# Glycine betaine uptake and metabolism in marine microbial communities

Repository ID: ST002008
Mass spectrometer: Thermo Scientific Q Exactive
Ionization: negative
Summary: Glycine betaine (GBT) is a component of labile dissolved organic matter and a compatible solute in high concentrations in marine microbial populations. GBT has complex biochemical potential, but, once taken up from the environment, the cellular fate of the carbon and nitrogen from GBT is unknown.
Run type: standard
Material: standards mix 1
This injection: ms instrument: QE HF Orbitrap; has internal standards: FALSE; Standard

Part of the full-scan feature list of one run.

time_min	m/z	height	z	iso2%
18.50	118.0400	8.0e5	-	-
18.50	114.9352	1.7e5	-	-
18.51	100.0029	1.4e5	-	-
18.51	164.0822	1.0e5	-	-
18.53	60.8695	5.0e5	-	-
18.53	227.8573	2.2e5	-	-
18.54	129.0911	1.4e5	-	-
18.59	256.9465	1.3e5	-	-
18.61	163.0617	8.9e5	-	-
18.61	131.0353	8.7e5	-	-
18.61	134.0350	8.5e5	-	-
18.61	122.0349	8.1e5	-	-
18.61	105.0447	7.9e5	-	-
18.61	82.0286	7.9e5	-	-
18.61	120.0557	7.8e5	-	-
18.61	159.0668	7.0e5	-	-
18.61	95.0239	6.7e5	-	-
18.61	121.0509	6.7e5	-	-
18.61	123.0553	6.5e5	-	-
18.61	107.0240	6.4e5	-	-
18.61	171.0668	6.2e5	-	-
18.61	157.0511	6.1e5	-	-
18.61	111.0553	5.6e5	-	-
18.61	118.0400	5.6e5	-	-
18.61	189.0776	4.5e5	-	-
18.61	110.0348	4.4e5	-	-
18.61	99.0188	4.3e5	-	-
18.61	97.0396	4.2e5	-	-
18.61	111.0189	2.7e5	-	-
18.61	96.0079	2.5e5	-	-
18.61	150.0300	2.1e5	-	-
18.61	100.0393	2.1e5	-	-
18.61	228.0889	1.9e5	-	-
18.61	101.0233	1.5e5	-	-
18.61	110.0236	9.9e4	-	-
18.64	87.0439	2.9e5	-	-
18.65	112.9981	1.7e5	-	-
18.67	96.9686	1.5e5	-	-
18.67	129.0911	1.2e5	-	-
18.69	175.0619	6.8e5	-	-
18.69	172.0622	3.8e5	-	-
18.69	165.0774	1.6e5	-	-
18.69	94.0287	1.4e5	-	-
18.70	80.0106	1.9e5	-	-
18.72	256.9466	9.0e4	-	-
18.75	248.9223	1.3e5	-	-
18.78	280.9057	1.0e5	-	-
18.80	80.9156	9.4e4	-	-
18.81	256.9112	1.3e5	-	-
18.83	118.0400	8.6e5	-	-
18.83	121.0509	7.1e5	-	-
18.83	130.0400	6.8e5	-	-
18.83	157.0512	6.7e5	-	-
18.83	188.0571	1.8e5	-	-
18.83	210.0781	1.7e5	-	-
18.83	108.0555	1.4e5	-	-
18.83	119.0605	1.3e5	-	-
18.83	156.0560	1.3e5	-	-
18.84	171.0668	6.9e5	-	-
18.84	133.0510	6.4e5	-	-
18.84	107.0433	5.7e5	-	-
18.84	90.0086	4.9e5	-	-
18.84	186.0779	4.6e5	-	-
18.84	147.0667	4.1e5	-	-
18.84	187.0619	3.2e5	-	-
18.84	144.0558	3.2e5	-	-
18.84	133.0397	3.1e5	-	-
18.84	119.0240	3.0e5	-	-
18.84	202.0730	3.0e5	-	-
18.84	177.0775	3.0e5	-	-
18.84	160.0508	2.8e5	-	-
18.84	146.0351	2.8e5	-	-
18.84	173.0462	2.7e5	-	-
18.84	216.0888	2.5e5	-	-
18.84	173.0825	2.4e5	-	-
18.84	190.0730	2.4e5	-	-
18.84	183.0669	2.2e5	-	-
18.84	89.0133	2.1e5	-	-
18.84	174.0666	2.0e5	-	-
18.84	184.0622	2.0e5	-	-
18.84	115.0290	1.5e5	-	-
18.84	158.0350	1.3e5	-	-
18.84	193.0726	1.2e5	-	-
18.84	161.0825	1.2e5	-	-
18.84	96.0556	1.2e5	-	-
18.84	105.9348	1.1e5	-	-
18.84	191.0934	1.1e5	-	-
18.84	214.9335	9.4e4	-	-
18.86	76.9688	1.3e5	-	-
18.86	117.0187	1.1e5	-	-
18.88	161.0461	3.1e5	-	-
18.88	205.0728	1.7e5	-	-
18.88	164.0822	1.6e5	-	-
18.88	225.0891	1.5e5	-	-
18.88	94.0286	1.5e5	-	-
18.88	159.0304	1.4e5	-	-
18.88	188.9538	1.3e5	-	-
18.88	106.0476	1.3e5	-	-
18.88	101.0345	9.3e4	-	-
18.88	138.0187	8.0e4	-	-
